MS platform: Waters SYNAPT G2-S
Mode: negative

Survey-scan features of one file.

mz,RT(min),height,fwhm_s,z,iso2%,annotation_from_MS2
189.003,0.76,8.6e3,20,-,-,
300.035,0.76,2.4e3,12,-,-,
254.979,0.85,6.9e4,17,-,-,
175.024,0.85,1.6e4,17,-,-,
197.806,0.85,1.1e4,24,-,-,
243.059,0.85,1.0e4,13,-,-,
195.809,0.85,1.0e4,24,-,-,
162.838,0.85,4.7e3,17,-,-,
216.908,0.91,3.8e4,17,-,-,
173.986,0.91,1.2e4,12,-,-,
336.854,0.91,7.6e3,12,-,-,
218.903,0.91,3.7e3,17,-,-,
113.024,0.91,2.4e3,20,-,-,
478.781,0.91,2.1e3,17,-,-,
134.894,0.91,2.0e3,17,-,-,
191.019,0.99,4.4e5,15,1,1,
111.008,0.99,1.7e5,15,1,1,
405.022,0.99,5.2e4,12,-,-,
310.965,0.99,2.8e4,15,1,6,
332.947,0.99,1.8e4,15,-,-,
524.969,0.99,8.1e3,12,-,-,
430.912,0.99,7.8e3,15,-,-,
452.893,0.99,4.7e3,15,-,-,
130.998,0.99,3.4e3,15,-,-,
348.919,0.99,2.5e3,15,-,-,
363.875,0.99,2.4e3,12,-,-,
367.029,0.99,1.9e3,15,-,-,
341.895,0.99,1.9e3,12,-,-,
173.008,1.04,2.2e4,25,-,-,C6H5O6-
427.004,1.04,1.5e4,12,-,-,
129.019,1.04,1.2e4,28,1,-,
597.117,1.04,7.6e3,17,-,-,
503.060,1.04,6.2e3,20,-,-,
147.029,1.04,5.5e3,17,1,-,
448.985,1.04,4.8e3,17,-,-,
481.079,1.04,4.1e3,17,-,-,
188.001,1.04,4.1e3,24,-,-,
387.013,1.04,3.7e3,12,-,-,
354.928,1.04,2.6e3,17,-,-,
383.114,1.10,7.1e4,15,1,3,
128.035,1.10,5.1e3,15,-,-,
205.034,1.10,4.5e3,20,-,-,
405.096,1.10,2.1e3,15,-,-,
222.990,1.18,7.2e4,16,1,-,
319.063,1.18,4.0e4,13,-,-,
189.039,1.18,1.5e4,13,-,-,
285.058,1.18,9.4e3,16,-,-,
302.048,1.18,5.0e3,25,-,-,
342.040,1.18,4.8e3,16,-,-,
240.049,1.18,4.1e3,16,-,-,
439.011,1.18,3.7e3,13,-,-,
180.065,1.18,3.6e3,13,-,-,
341.044,1.18,3.5e3,13,-,-,
359.094,1.18,2.8e3,25,-,-,
283.065,1.18,2.3e3,16,-,-,
440.005,1.18,1.9e3,33,-,-,
236.967,1.18,1.9e3,25,-,-,
143.035,1.18,1.8e3,16,-,-,
159.065,1.18,1.8e3,23,-,-,
260.021,1.24,5.3e4,16,1,-,
282.002,1.24,1.8e4,12,-,-,
263.020,1.24,9.3e3,16,-,-,
161.045,1.24,8.7e3,16,-,-,
117.019,1.24,6.3e3,20,-,-,
173.092,1.24,4.0e3,16,-,-,
221.065,1.24,3.8e3,16,-,-,
379.155,1.24,3.6e3,13,-,-,
301.052,1.24,2.5e3,16,-,-,
401.950,1.24,1.7e3,21,-,-,
192.980,1.32,3.3e4,21,-,-,
232.026,1.38,2.4e4,16,1,6,C8H10NO5S-
216.032,1.38,1.1e4,25,1,-,C8H10NO4S-
205.034,1.38,6.8e3,16,-,-,
258.042,1.38,6.7e3,13,1,-,
328.041,1.38,4.2e3,12,1,-,
289.053,1.38,2.6e3,20,-,-,
152.071,1.38,2.5e3,16,-,-,
265.090,1.38,2.1e3,20,-,-,
188.001,1.46,3.2e4,12,1,-,C6H6NO4S-
324.068,1.46,7.9e3,15,-,-,
125.024,1.46,4.5e3,23,-,-,
108.045,1.46,3.0e3,36,-,-,
103.040,1.46,2.1e3,20,-,-,
182.044,1.51,4.0e4,20,1,-,
204.979,1.51,2.6e4,20,1,5,
138.055,1.51,2.4e4,20,1,-,
144.066,1.51,8.9e3,28,-,-,
180.051,1.51,6.4e3,16,-,-,
142.050,1.51,4.5e3,16,-,-,
202.016,1.51,2.8e3,20,-,-,
215.102,1.57,3.0e4,15,1,-,
319.062,1.57,2.5e4,15,1,-,
234.989,1.57,7.5e3,20,-,-,
173.092,1.57,3.6e3,15,-,-,
341.044,1.57,3.0e3,15,-,-,
383.113,1.65,2.1e5,16,1,2,
405.095,1.65,1.2e4,25,-,-,
451.098,1.65,6.5e3,12,-,-,
503.061,1.65,4.9e3,12,-,-,
624.144,1.65,3.7e3,16,-,-,
203.996,1.65,2.6e3,13,-,-,
327.127,1.65,2.2e3,25,-,-,
218.995,1.71,8.8e4,32,-,-,C7H7O6S-
283.065,1.71,1.1e4,17,-,-,
379.155,1.71,8.3e3,32,-,-,
220.974,1.71,7.1e3,12,-,-,
246.041,1.71,6.5e3,21,-,-,
286.033,1.71,6.0e3,25,-,-,
129.019,1.71,3.1e3,20,-,-,
265.090,1.71,1.9e3,13,-,-,
289.053,1.71,1.8e3,29,-,-,
227.995,1.79,5.2e4,13,-,-,C8H6NO5S-
137.024,1.79,5.1e4,13,1,-,
270.106,1.79,1.9e4,17,-,-,
264.052,1.79,1.8e4,21,-,-,
197.044,1.79,1.6e4,13,-,-,
147.065,1.79,6.7e3,17,-,-,
273.059,1.79,2.2e3,25,-,-,
431.075,1.79,2.2e3,12,-,-,
309.108,1.79,2.1e3,25,-,-,
301.052,1.85,2.4e4,17,-,-,
203.000,1.85,2.1e4,12,-,-,
245.112,1.85,8.3e3,32,-,-,
431.113,1.85,7.2e3,17,-,-,
220.062,1.85,7.2e3,20,-,-,
375.087,1.85,2.3e3,17,-,-,
206.995,1.93,3.8e5,15,-,-,
357.077,1.93,2.4e4,24,-,-,
278.067,1.93,1.5e4,12,-,-,
161.044,1.93,1.0e4,24,-,-,
343.098,1.93,7.1e3,17,-,-,
127.039,1.93,6.4e3,24,-,-,
131.034,1.93,3.7e3,15,-,-,
393.133,1.93,2.2e3,20,-,-,
371.051,1.93,2.0e3,12,-,-,
204.979,1.99,9.5e4,12,-,-,
233.010,1.99,3.7e4,12,-,-,
125.024,1.99,3.0e4,12,-,-,
167.034,1.99,1.0e4,20,-,-,
329.083,1.99,6.8e3,29,-,-,
217.106,1.99,6.8e3,17,-,-,
353.082,1.99,6.3e3,12,-,-,
405.134,1.99,5.7e3,17,-,-,
249.005,1.99,5.0e3,29,-,-,
153.018,1.99,4.3e3,25,-,-,
153.055,1.99,3.5e3,20,-,-,
389.100,1.99,3.2e3,17,-,-,
124.040,1.99,2.4e3,20,-,-,
345.111,1.99,2.3e3,16,-,-,
387.088,1.99,1.9e3,24,-,-,
194.044,2.05,2.1e5,12,1,-,
230.995,2.05,8.7e4,25,-,-,
151.039,2.05,7.3e4,16,-,-,
150.055,2.05,7.2e4,12,-,-,
211.059,2.05,5.6e4,16,-,-,
375.124,2.05,5.0e4,16,1,-,
246.989,2.05,4.7e4,12,-,-,
267.095,2.05,3.4e4,24,-,-,
324.068,2.05,2.3e4,25,-,-,
227.101,2.05,9.4e3,20,-,-,
543.124,2.05,9.1e3,20,1,-,
413.101,2.05,8.9e3,16,-,-,
363.160,2.05,8.3e3,24,-,-,
123.045,2.05,6.4e3,41,-,-,
373.071,2.05,6.2e3,12,-,-,
165.018,2.05,6.1e3,12,-,-,
359.092,2.05,5.5e3,20,-,-,
427.117,2.05,5.5e3,16,-,-,
429.095,2.05,4.3e3,24,-,-,
397.106,2.05,3.9e3,37,-,-,
187.060,2.05,3.6e3,12,-,-,
291.014,2.05,3.6e3,16,-,-,
415.116,2.05,2.9e3,20,-,-,
292.082,2.05,2.2e3,25,-,-,
342.079,2.05,2.1e3,24,-,-,
271.078,2.05,1.8e3,12,-,-,
188.985,2.13,1.7e6,20,-,-,C6H5O5S-
109.029,2.13,2.3e5,17,-,-,
121.029,2.13,1.5e5,20,-,-,
361.145,2.13,5.1e4,17,1,-,
162.022,2.13,9.8e3,17,-,-,
285.142,2.13,9.8e3,29,-,-,
305.029,2.13,9.4e3,17,-,-,
128.035,2.13,9.2e3,20,-,-,
119.050,2.13,5.6e3,20,-,-,
317.029,2.13,4.9e3,17,-,-,
145.049,2.13,3.8e3,29,-,-,
385.107,2.13,2.9e3,37,-,-,
108.021,2.13,2.6e3,20,-,-,
387.124,2.13,2.5e3,41,-,-,
224.054,2.13,2.3e3,16,-,-,
347.093,2.13,2.0e3,24,-,-,
209.043,2.13,1.8e3,41,-,-,
261.005,2.19,1.6e6,17,1,-,
282.986,2.19,8.1e4,17,-,-,
181.049,2.19,7.8e4,17,-,-,
247.026,2.19,4.6e4,17,-,-,
273.004,2.19,4.5e4,17,-,-,
230.011,2.19,1.4e4,34,-,-,
193.049,2.19,1.3e4,17,-,-,
137.060,2.19,9.4e3,17,-,-,
293.120,2.19,7.3e3,20,-,-,
167.070,2.19,6.2e3,17,-,-,
143.071,2.19,6.0e3,13,-,-,
276.999,2.19,5.7e3,13,-,-,
360.132,2.19,2.3e3,25,-,-,
304.082,2.19,2.2e3,22,-,-,
264.981,2.19,1.8e3,29,-,-,
172.990,2.27,9.1e5,13,-,-,C6H5O4S-
369.077,2.27,9.9e4,13,-,-,
175.060,2.27,4.9e4,29,-,-,
252.085,2.27,2.4e4,32,-,-,
113.024,2.27,2.2e4,17,1,-,
175.024,2.27,2.2e4,41,1,-,
160.039,2.27,6.5e3,25,-,-,
357.113,2.27,6.4e3,17,-,-,
341.083,2.27,5.8e3,25,-,-,
423.143,2.27,4.5e3,20,-,-,
259.116,2.27,4.3e3,13,-,-,
288.998,2.27,3.6e3,24,-,-,
467.110,2.27,2.0e3,41,-,-,
287.146,2.27,1.9e3,52,-,-,
303.141,2.27,1.8e3,29,-,-,
371.093,2.33,3.1e5,13,1,3,
218.995,2.33,3.1e5,17,-,-,C7H7O6S-
203.000,2.33,1.1e5,17,-,-,
275.020,2.33,9.4e4,17,1,4,
161.024,2.33,9.2e4,17,-,-,
240.979,2.33,9.2e4,20,-,-,C7H6NaO6S-
245.010,2.33,4.7e4,12,-,-,
393.074,2.33,4.2e4,20,1,-,
377.139,2.33,2.8e4,17,1,-,
401.102,2.33,1.6e4,17,-,-,
179.034,2.33,1.0e4,25,-,-,
297.001,2.33,9.6e3,25,-,-,
135.044,2.33,8.9e3,25,-,-,
195.065,2.33,8.8e3,20,-,-,
383.092,2.33,7.3e3,17,-,-,
345.150,2.33,6.8e3,17,-,-,
399.122,2.33,6.3e3,17,-,-,
191.033,2.33,5.7e3,29,-,-,
415.155,2.33,5.1e3,29,-,-,
355.098,2.33,3.2e3,25,-,-,
315.014,2.33,1.8e3,41,-,-,
239.054,2.41,6.8e5,12,-,-,
178.050,2.41,6.1e5,12,-,-,C9H8NO3-
212.000,2.41,5.0e5,20,-,-,
145.061,2.41,8.1e4,12,-,-,
149.060,2.41,7.4e4,20,-,-,
289.035,2.41,3.2e4,16,-,-,
177.054,2.41,3.2e4,16,-,-,
399.159,2.41,2.3e4,16,-,-,
163.039,2.41,1.6e4,29,-,-,
217.106,2.41,9.3e3,16,-,-,
165.055,2.41,9.3e3,16,-,-,
383.038,2.41,8.3e3,20,-,-,
210.075,2.41,7.4e3,32,-,-,
191.056,2.41,7.2e3,24,-,-,
132.045,2.41,6.6e3,20,-,-,
246.989,2.41,4.4e3,24,-,-,
175.039,2.41,3.0e3,17,-,-,
341.028,2.41,3.0e3,25,-,-,
403.154,2.41,3.0e3,37,-,-,
209.080,2.41,2.2e3,20,-,-,
463.077,2.41,1.9e3,20,-,-,
306.098,2.41,1.8e3,46,-,-,
443.184,2.41,1.8e3,34,-,-,
287.019,2.47,2.5e5,17,-,-,
241.117,2.47,6.5e4,17,-,-,
401.175,2.47,3.4e4,17,1,-,
263.020,2.47,2.0e4,29,-,-,
207.064,2.47,1.6e4,17,-,-,
258.989,2.47,1.5e4,29,-,-,
347.129,2.47,2.9e3,17,-,-,
417.133,2.47,2.7e3,17,-,-,
167.034,2.47,2.4e3,20,-,-,
371.129,2.53,8.1e4,12,-,-,
471.178,2.53,2.5e4,15,-,-,
331.044,2.53,1.0e4,32,-,-,
549.150,2.53,7.8e3,15,-,-,
373.108,2.53,6.4e3,15,1,-,
439.114,2.53,5.1e3,15,-,-,
415.026,2.53,5.1e3,25,-,-,
416.131,2.53,4.9e3,20,-,-,
197.080,2.53,4.4e3,20,-,-,
419.185,2.53,3.6e3,15,-,-,
325.035,2.53,3.1e3,20,-,-,
213.075,2.53,2.0e3,32,-,-,
331.134,2.53,1.9e3,20,-,-,
425.101,2.53,1.9e3,42,-,-,
395.090,2.53,1.8e3,57,-,-,
339.103,2.53,1.8e3,25,-,-,
367.097,2.61,4.4e4,17,-,-,
259.025,2.61,1.8e4,25,-,-,
425.158,2.61,1.7e4,17,-,-,
257.009,2.61,1.7e4,13,-,-,
521.155,2.61,1.6e4,24,-,-,
194.044,2.61,8.6e3,29,-,-,
245.046,2.61,5.5e3,17,-,-,
435.083,2.61,3.2e3,29,-,-,
389.079,2.61,2.7e3,20,-,-,
455.146,2.61,2.3e3,17,-,-,
368.075,2.61,2.0e3,21,-,-,
429.131,2.61,1.9e3,82,-,-,
245.137,2.61,1.8e3,29,-,-,
201.111,2.67,1.3e5,17,-,-,
523.171,2.67,3.2e4,20,-,-,
535.171,2.67,2.6e4,20,1,-,
269.097,2.67,1.3e4,25,-,-,
379.097,2.67,1.2e4,25,-,-,
130.087,2.67,1.0e4,20,-,-,
242.010,2.67,9.5e3,20,-,-,
215.090,2.67,9.0e3,17,-,-,
225.111,2.67,8.4e3,25,-,-,
237.072,2.67,3.9e3,21,-,-,
247.062,2.67,3.4e3,12,-,-,
321.151,2.67,3.1e3,29,-,-,
190.049,2.67,3.1e3,29,-,-,
241.105,2.67,3.0e3,37,-,-,
155.107,2.67,2.8e3,20,-,-,
211.096,2.67,2.4e3,24,-,-,
285.004,2.67,2.3e3,37,-,-,
301.034,2.67,2.2e3,25,-,-,
223.093,2.67,2.2e3,25,-,-,
229.015,2.67,2.1e3,20,-,-,
183.101,2.67,1.9e3,29,-,-,
345.150,2.75,3.2e5,17,1,-,
243.132,2.75,5.0e4,17,-,-,
350.083,2.75,4.8e4,13,-,-,
413.136,2.75,1.9e4,17,-,-,
349.145,2.75,1.2e4,17,-,-,
469.162,2.75,9.3e3,20,1,-,
469.126,2.75,4.5e3,44,-,-,
157.086,2.75,3.8e3,25,-,-,
183.065,2.75,3.8e3,32,-,-,
239.089,2.75,3.0e3,12,-,-,
205.048,2.75,2.8e3,17,-,-,
447.179,2.75,2.0e3,21,-,-,
331.098,2.75,1.7e3,17,-,-,
230.995,2.80,9.3e4,21,-,-,C8H7O6S-
151.039,2.80,3.8e4,17,-,-,
295.126,2.80,1.6e4,36,-,-,
199.096,2.80,5.5e3,49,-,-,
363.123,2.80,5.1e3,17,-,-,
243.121,2.80,4.5e3,24,-,-,
329.028,2.80,4.2e3,29,-,-,
385.106,2.80,2.4e3,25,-,-,
427.190,2.88,7.5e4,15,-,-,
369.077,2.88,3.3e4,15,-,-,
173.081,2.88,1.9e4,15,-,-,
193.034,2.88,1.1e4,15,-,-,
359.129,2.88,1.1e4,20,1,-,
429.205,2.88,1.1e4,15,1,-,
372.064,2.88,1.0e4,12,-,-,
153.018,2.88,8.8e3,12,-,-,
245.010,2.88,8.4e3,20,-,-,
192.065,2.88,4.8e3,17,-,-,
341.120,2.88,3.9e3,20,-,-,
413.174,2.88,3.3e3,25,-,-,
465.190,2.88,2.4e3,25,-,-,
495.215,2.94,1.2e5,20,-,-,
187.006,2.94,9.6e4,17,-,-,
273.005,2.94,3.5e4,17,-,-,
195.064,2.94,2.9e4,17,-,-,C10H11O4-
225.075,2.94,2.3e4,17,-,-,
345.114,2.94,1.7e4,12,-,-,
194.044,2.94,1.1e4,12,-,-,
193.049,2.94,8.9e3,17,-,-,
343.135,2.94,8.1e3,33,-,-,
107.050,2.94,6.9e3,24,-,-,
263.051,2.94,5.5e3,12,-,-,
527.239,2.94,4.9e3,28,-,-,
599.096,3.00,6.6e3,24,-,-,
557.250,3.00,5.1e3,17,-,-,
481.124,3.00,3.4e3,25,-,-,
397.144,3.00,3.2e3,28,-,-,
421.165,3.00,2.6e3,20,-,-,
431.090,3.00,1.9e3,25,-,-,
255.132,3.08,3.9e4,17,-,-,
165.055,3.08,2.2e4,17,-,-,
119.050,3.08,1.4e4,33,-,-,
163.039,3.08,1.3e4,33,-,-,
145.061,3.08,1.2e4,25,-,-,
403.191,3.08,1.2e4,17,1,-,
161.023,3.08,7.7e3,33,-,-,
368.075,3.08,6.6e3,17,-,-,
383.093,3.08,5.8e3,20,-,-,
427.153,3.08,4.9e3,17,-,-,
453.077,3.08,3.3e3,13,-,-,
289.035,3.08,2.3e3,20,-,-,
519.139,3.08,2.1e3,20,-,-,
283.025,3.14,2.0e4,28,-,-,
185.081,3.14,2.0e4,24,-,-,
459.143,3.14,1.4e4,28,-,-,
207.063,3.14,1.3e4,17,-,-,
375.124,3.14,1.1e4,17,-,-,
537.150,3.14,6.0e3,37,-,-,
275.020,3.14,5.4e3,25,-,-,
397.106,3.14,4.6e3,17,-,-,
203.070,3.14,4.4e3,20,-,-,
